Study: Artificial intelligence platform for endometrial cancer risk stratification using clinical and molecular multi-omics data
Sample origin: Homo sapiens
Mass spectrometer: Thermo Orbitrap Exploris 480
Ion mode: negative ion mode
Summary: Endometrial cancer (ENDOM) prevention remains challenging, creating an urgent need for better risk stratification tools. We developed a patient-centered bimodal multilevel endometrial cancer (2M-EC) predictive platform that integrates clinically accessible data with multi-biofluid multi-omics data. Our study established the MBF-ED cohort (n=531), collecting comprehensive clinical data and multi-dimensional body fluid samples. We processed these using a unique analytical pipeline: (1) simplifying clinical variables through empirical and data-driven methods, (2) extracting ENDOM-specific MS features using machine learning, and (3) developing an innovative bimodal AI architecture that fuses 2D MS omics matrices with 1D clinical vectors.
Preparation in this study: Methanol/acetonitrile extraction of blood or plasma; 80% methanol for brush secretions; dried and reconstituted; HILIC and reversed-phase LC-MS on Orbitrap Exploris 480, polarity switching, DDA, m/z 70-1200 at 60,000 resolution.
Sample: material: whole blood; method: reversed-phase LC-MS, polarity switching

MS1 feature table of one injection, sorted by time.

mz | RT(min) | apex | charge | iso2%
515.303 | 8.13 | 7.7e5 | - | -
331.184 | 8.13 | 7.4e5 | - | -
391.249 | 8.13 | 6.5e5 | - | -
323.223 | 8.14 | 4.5e6 | 1 | -
1043.610 | 8.14 | 3.6e6 | - | -
409.296 | 8.14 | 2.9e6 | 1 | -
531.369 | 8.14 | 1.6e6 | 1 | -
464.349 | 8.14 | 1.2e6 | - | -
305.248 | 8.14 | 6.9e5 | - | -
450.262 | 8.15 | 4.0e6 | 1 | -
606.282 | 8.15 | 2.0e6 | - | -
740.487 | 8.15 | 1.7e6 | 1 | -
497.348 | 8.15 | 1.7e6 | - | -
267.233 | 8.15 | 1.5e6 | - | -
1017.592 | 8.15 | 6.9e5 | - | -
596.334 | 8.15 | 6.5e5 | - | -
1145.677 | 8.16 | 6.2e6 | 1 | 28
327.233 | 8.16 | 5.5e6 | 1 | -
277.144 | 8.16 | 4.3e6 | - | -
578.301 | 8.16 | 3.7e6 | - | -
840.575 | 8.16 | 2.6e6 | 1 | -
543.273 | 8.16 | 1.9e6 | - | -
591.354 | 8.16 | 1.3e6 | - | -
469.333 | 8.16 | 1.2e6 | - | -
609.256 | 8.16 | 1.2e6 | - | -
580.300 | 8.16 | 1.1e6 | - | -
315.163 | 8.16 | 1.0e6 | - | -
624.203 | 8.16 | 9.7e5 | 1 | -
304.910 | 8.16 | 6.9e5 | - | -
306.907 | 8.16 | 6.7e5 | - | -
319.228 | 8.17 | 3.4e6 | 1 | -
684.349 | 8.17 | 3.3e6 | 1 | -
251.165 | 8.17 | 1.9e6 | - | -
552.273 | 8.17 | 8.5e5 | - | -
443.316 | 8.17 | 6.9e5 | - | -
411.275 | 8.17 | 5.8e5 | - | -
1121.679 | 8.18 | 5.8e6 | 1 | 23
115.076 | 8.18 | 4.9e6 | - | -
269.212 | 8.18 | 4.4e6 | - | -
1044.612 | 8.18 | 2.2e6 | - | -
